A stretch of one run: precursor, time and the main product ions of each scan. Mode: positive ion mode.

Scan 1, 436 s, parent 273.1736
over 50% at m/z 154.0581	273.1716.
10 to 50% at m/z 219.0550	251.1574	263.0800.
up to 10% at m/z 95.0854	100.9909	132.0466	141.0483	145.0131	155.0628	157.0175	175.0236	181.0388	189.0478	193.0390	198.9440	203.1240	207.0524	219.9813	221.7493	237.0675	238.0665	239.0872	246.0597	252.1047	254.9415	255.0469	260.7912	264.0901	271.3243.

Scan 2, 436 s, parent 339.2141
over 50% at m/z 339.2101.
10 to 50% at m/z 220.0959	263.0807	283.2606	284.2686.
up to 10% at m/z 101.0970	145.0501	167.0658	175.0389	189.0761	198.0839	207.0527	211.0937	212.0983	219.0912	231.0490	233.0787	237.0633	242.9825	243.0508	251.0792	267.1752	281.0911	281.1818	283.9805	289.1165	293.8673	303.1500	307.1161	315.1541	317.2056	317.7010	318.9281	321.1128	329.8874	337.1054.

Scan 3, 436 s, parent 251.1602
over 50% at m/z 132.0431	251.1589.
10 to 50% at m/z 97.1031	141.0457	145.0170	175.0258	193.0340	209.0350	211.0465	220.0744	225.0143	229.1480	237.0628	238.0657	238.1658	239.0730	239.1516	249.0653.
up to 10% at m/z 245.0949.

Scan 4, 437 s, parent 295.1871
over 50% at m/z 176.0698	295.1858.
10 to 50% at m/z 263.0791	283.2643.
up to 10% at m/z 95.0856	125.0968	136.0110	146.1342	154.0590	159.0157	162.9554	163.0292	165.0278	167.0691	175.0611	181.0366	187.0286	189.0514	193.0412	207.0515	219.0537	224.0844	225.0610	233.0728	237.0625	244.9815	245.0807	252.9665	264.0800	281.0871	282.1065	283.2309	285.2804	287.0760	287.2366	293.0728.

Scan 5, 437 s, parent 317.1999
over 50% at m/z 317.1974.
10 to 50% at m/z 167.0636	198.0840	263.0805	283.2650	307.1049.
up to 10% at m/z 130.0457	139.0518	145.0487	154.0530	156.0562	160.0566	175.0288	183.0327	189.0455	189.0789	203.0536	207.0499	211.0471	219.0533	219.9070	220.0540	225.0602	233.0753	237.0635	245.0648	251.1574	259.0885	264.1163	277.1002	281.0854	288.1223	299.1922	299.8990	304.0760	315.1783.

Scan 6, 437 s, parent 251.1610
over 50% at m/z 132.0433	237.0652	251.1584.
10 to 50% at m/z 118.9994	145.0333	146.0208	152.9964	175.0242	176.0358	185.9055	204.0777	206.0399	212.9200	213.0556	227.1443	234.9447.
up to 10% at m/z 211.0506.

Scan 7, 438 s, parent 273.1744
over 50% at m/z 273.1715.
10 to 50% at m/z 154.0580.
up to 10% at m/z 132.0420	145.0169	149.0062	155.0220	155.0546	159.8029	163.0548	173.0098	189.0586	193.0393	207.0607	219.0551	220.0583	225.0691	231.0631	237.0646	238.0655	251.1576	251.2918	252.1577	252.9540	260.1666	263.0849	264.0867	266.9561	267.0930	269.2509	271.2828.

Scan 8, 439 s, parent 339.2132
over 50% at m/z 339.2124.
10 to 50% at m/z 138.0607	145.0533	167.0629	173.0285	189.0776	211.0907	220.1026	221.0737	222.0952	277.1024	281.1769	283.2620	307.1087	311.1939	317.2032	319.1930	320.2009	337.2095.
up to 10% at m/z 140.9602	168.0400	225.0598	226.0408	235.1142	245.0840	263.0864	264.0893	273.1740	299.1889	311.9322	312.0072	319.1200	323.9405	335.1431	335.1940	337.0989.

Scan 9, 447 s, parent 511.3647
over 50% at m/z 511.3615.
10 to 50% at m/z 106.0868	135.1149	360.2289	363.2703	364.1456	474.3155	480.9722	498.4891	504.7586	507.5165	509.3402	509.6619.
up to 10% at m/z 169.0856	169.1927	250.9207	304.1196	314.2221	321.9288	327.1819	390.1359	453.4868	464.8402	484.8163	491.3498	499.1130	500.2055.

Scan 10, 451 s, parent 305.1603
over 50% at m/z 305.1580.
up to 10% at m/z 177.0731	223.1535	223.1718	235.8942	270.8477	289.1987.

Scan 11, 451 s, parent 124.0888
over 50% at m/z 124.0872.
10 to 50% at m/z 123.0909	124.0414.
up to 10% at m/z 124.0189.

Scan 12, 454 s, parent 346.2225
over 50% at m/z 346.2204.
10 to 50% at m/z 133.0890	160.0667	187.0115	189.0756	196.0830	208.1109	219.0473	233.0803	269.2511	283.2734	293.1867	304.1097	324.2744	330.8521	333.0461.
up to 10% at m/z 189.0368	271.1530	272.8816	307.1067	311.2960	329.1880.

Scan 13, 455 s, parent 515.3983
over 50% at m/z 134.0970	512.8085.
10 to 50% at m/z 108.0564	170.1570	223.1270	237.1535	251.1595	261.1201	273.2041	303.0690	309.2269	311.2868	337.2825	382.8342	461.7997	488.2867	498.4970	507.4811	510.8010	513.3206	513.3494	513.3976.

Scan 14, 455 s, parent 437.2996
over 50% at m/z 123.0396	149.1293	152.0584	205.1208	245.2261	282.2592	308.8672	349.2196	405.2174	418.3398	419.3305	420.8469	426.2541	430.2597	434.7896	435.2795.
10 to 50% at m/z 214.1888	265.2463	302.1895	303.1111	311.2922	320.2457	324.8767	372.8649	373.2721	417.8473	434.1871.

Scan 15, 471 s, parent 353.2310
over 50% at m/z 312.2964	313.2952.
10 to 50% at m/z 112.9921	132.0438	167.0628	190.0786	193.0348	200.8586	211.0950	219.0547	220.1062	269.2455	279.1335	307.1070	331.3204	333.1404	335.3249	336.9579	351.1265	351.2183.
up to 10% at m/z 237.0813	310.7098.

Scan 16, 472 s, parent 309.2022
over 50% at m/z 309.2019.
10 to 50% at m/z 127.1492	153.1247	154.0555	176.0690	189.0401	237.0683	263.0814	307.1049.
up to 10% at m/z 167.0641	193.0553	207.0526	219.0498	235.9191	251.0729	265.0936	268.2962	289.0919	291.9089.

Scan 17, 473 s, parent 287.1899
over 50% at m/z 154.0591.
10 to 50% at m/z 176.0336	181.0365	193.0521	219.0513	237.0655	259.0798	263.0871	264.0964	265.1769	281.0894.
up to 10% at m/z 154.9880	189.0372	225.0602	240.9148.

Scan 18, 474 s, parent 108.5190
over 50% at m/z 98.0132	104.5156.

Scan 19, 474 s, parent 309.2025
over 50% at m/z 176.0768	309.1983.
10 to 50% at m/z 145.0496	158.8942	219.8800	221.1962	236.8812	237.0596	248.9473	263.0806	268.3054	307.1033.
up to 10% at m/z 203.1822.

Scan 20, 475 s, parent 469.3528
over 50% at m/z 469.3569.
10 to 50% at m/z 101.0602	119.0845	149.0648	174.0761	185.1301	226.9861	234.1422	310.8763	339.2924	389.3712	422.8553	463.2463.
up to 10% at m/z 427.6528	440.8048	452.8082	463.3459	465.0569.

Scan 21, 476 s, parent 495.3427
over 50% at m/z 495.3399.
10 to 50% at m/z 173.1546.
up to 10% at m/z 81.0336	115.1105	117.0967	133.1045	155.0623	161.0474	192.1559	237.1105	242.9138	242.9931	243.1583	275.1793	289.2316	321.0472	335.0291	369.2569	371.2368	395.2108	429.2692	445.2808	447.2840	448.3051	484.8474	492.3278	493.3536	493.3963.

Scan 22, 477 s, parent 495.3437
over 50% at m/z 495.3416.
up to 10% at m/z 81.0347	101.0992	115.0949	115.1191	115.1497	116.1138	173.1577	181.1238	191.1603	232.1972	243.1770	278.8680	333.2014	344.8378	347.2749	360.7532	363.2524	389.2270	406.7703	413.3550	415.2595	436.3814	446.8497	448.3045	479.3715	484.8333	492.3358	492.8343	493.3553.

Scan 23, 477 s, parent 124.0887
over 50% at m/z 124.0869.
up to 10% at m/z 105.9522.

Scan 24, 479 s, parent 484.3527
over 50% at m/z 81.0315	115.1131	173.1536.
10 to 50% at m/z 95.0852	99.0791	101.0956	115.0848	117.0903	158.1340	175.1091	176.1449	191.1592	214.1564	218.9309	247.1906	249.1654	267.2684	291.2328	293.2387	307.2459	329.2372	347.2710	367.2824	399.2753	430.3285	436.8435	445.3061	481.3468	482.3766	484.3562.

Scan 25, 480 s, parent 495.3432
over 50% at m/z 495.3391.
up to 10% at m/z 81.0303	115.1122	117.0982	129.1699	173.1542	174.1544	214.1467	215.1308	231.1968	233.1841	290.0332	302.7184	311.2211	343.1234	352.1427	371.2435	389.2520	447.3086	454.6801	473.2686	476.8180	487.3227	488.8384	493.3543.

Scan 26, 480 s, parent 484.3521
over 50% at m/z 115.1133	173.1529.
10 to 50% at m/z 117.0877	150.1340	173.1139	175.1339	191.1663	214.1487	227.2072	237.2232	281.1779	284.2604	291.2214	300.8989	305.9800	312.2139	334.8037	338.2292	371.2390	382.8313	409.3094	429.2849	438.8222	446.7594	473.8324	481.3341	482.3539.

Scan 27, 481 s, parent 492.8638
over 50% at m/z 81.0302	173.1558	209.1155	237.1341	289.1330	320.8677	382.8331	411.3418	418.8927.
10 to 50% at m/z 222.9129	238.1753	255.1564	290.9219	304.9432	336.0990	369.2702	371.2313	376.8152	446.8412	460.4005	476.8238	478.8068	490.7710	491.1833	491.3342.

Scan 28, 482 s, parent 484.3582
over 50% at m/z 481.3622.
10 to 50% at m/z 101.0928	117.0942	173.1522	199.0316	250.2059	273.1699	275.8534	293.1816	340.3065	371.2661	385.3168	387.2971	390.2578	422.8060	464.4727	481.4096	481.8240	482.3752.
up to 10% at m/z 201.1108	253.1459	414.7660.

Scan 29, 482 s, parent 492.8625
over 50% at m/z 411.3443	445.2885.
10 to 50% at m/z 174.1169	299.0615	328.8995	338.8697	382.8237	394.8574	418.8620	428.8252	428.9687	438.8101	446.8654	472.8044	476.8263	481.2637	489.3577	491.3406.

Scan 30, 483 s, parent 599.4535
over 50% at m/z 599.4514.
10 to 50% at m/z 471.6787	597.8931.
up to 10% at m/z 157.1242	267.0577	335.1561	399.3447	406.3314	485.3199	498.7858	506.8118	544.5002	552.3823	579.2448	581.7065	596.4658	597.4114.

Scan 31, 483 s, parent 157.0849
over 50% at m/z 157.0844.
10 to 50% at m/z 90.9785	133.9795.

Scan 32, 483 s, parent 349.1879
over 50% at m/z 240.9184	309.1998	311.0862	320.9059	331.3073	332.9726.
10 to 50% at m/z 282.3405.

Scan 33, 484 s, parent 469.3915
over 50% at m/z 467.3721.
10 to 50% at m/z 110.1147	115.0780	257.2242	284.8130	315.2293	396.8087	416.7810	422.8200	440.7989	447.2864	467.2639.
up to 10% at m/z 234.1282	391.1341.

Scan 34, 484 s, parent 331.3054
over 50% at m/z 331.3017.
10 to 50% at m/z 95.0119	131.0903	236.8287	245.1022	258.2542	288.8956	313.2935.
up to 10% at m/z 209.9096	276.8809.

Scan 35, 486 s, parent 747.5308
over 50% at m/z 747.5239.
10 to 50% at m/z 745.4957.
up to 10% at m/z 81.0302	133.0837	165.0878	233.1750	275.1464	283.2722	301.1678	333.2061	375.1977	400.8856	439.3667	463.2573	491.2977	503.3564	516.7790	601.4214	603.5371	612.6937	624.3768	650.4607	658.7206	671.0413	671.2098	675.4547	677.4156	685.4339	691.5981	693.8823	711.3976	728.5295	732.4299	733.1945	742.0502	745.3904.

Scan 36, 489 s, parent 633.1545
over 50% at m/z 633.1501.
10 to 50% at m/z 631.4753.
up to 10% at m/z 177.1146	228.2287	272.8993	294.8768	296.2184	296.8861	311.2975	322.9081	372.0942	373.0913	390.3341	400.8372	463.7477	465.8582	479.3706	481.7719	491.8258	499.0263	516.1651	556.4173	566.7718	568.8001	623.4505	629.4624	630.4580	631.4176.

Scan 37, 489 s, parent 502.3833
over 50% at m/z 500.4032.
10 to 50% at m/z 115.1109	117.0900	173.1662	175.1272	175.1676	178.1118	195.1021	233.1760	322.8696	353.3165	438.8179	438.8613	465.3478	484.7693	499.4053	500.3010.
up to 10% at m/z 367.2616	420.8138	436.8639	437.3646	439.7233	439.8432	449.1369	449.7939	472.7663	483.2074	498.5052.

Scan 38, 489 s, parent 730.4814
over 50% at m/z 728.5012.
10 to 50% at m/z 121.1017	149.9509	173.1560	192.0721	221.1410	250.1549	309.2769	333.1347	337.2466	338.2070	361.7908	395.3287	464.7596	487.3430	492.3290	516.0571	559.6974	648.7313	651.7448	666.7347	671.4832	707.4816	726.6944	728.0299.

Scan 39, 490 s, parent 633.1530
over 50% at m/z 633.1522.
10 to 50% at m/z 631.4781.
up to 10% at m/z 89.0589	110.1054	133.0831	197.2216	221.1374	248.9931	283.2194	286.0105	287.0002	339.3201	357.0575	357.2126	395.3120	460.7902	465.3906	596.7692	614.7667	631.3430.

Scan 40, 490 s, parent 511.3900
over 50% at m/z 115.1144	117.0916	173.1551	175.1330.
10 to 50% at m/z 81.0317	82.0728	99.0970	101.0966	115.0730	135.1009	176.1410	185.1317	190.1569	193.1531	231.1972	233.1755	243.1829	255.1494	289.2419	291.2186	293.2321	301.7227	311.2155	330.2319	333.2276	341.2849	349.2510	351.0102	369.2615	427.2916	429.2774	485.3335.
up to 10% at m/z 319.3412	347.2853	367.2755	395.8122.

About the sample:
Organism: Homo sapiens
Acquired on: maXis
Sample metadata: method: C18 reverse phase, ESI positive, maXis; clinical group: healthy; extract: ethanol-water 1:1; material: facial skin swab
Study: Shiseido skin samples
Keywords: skin, beauty products
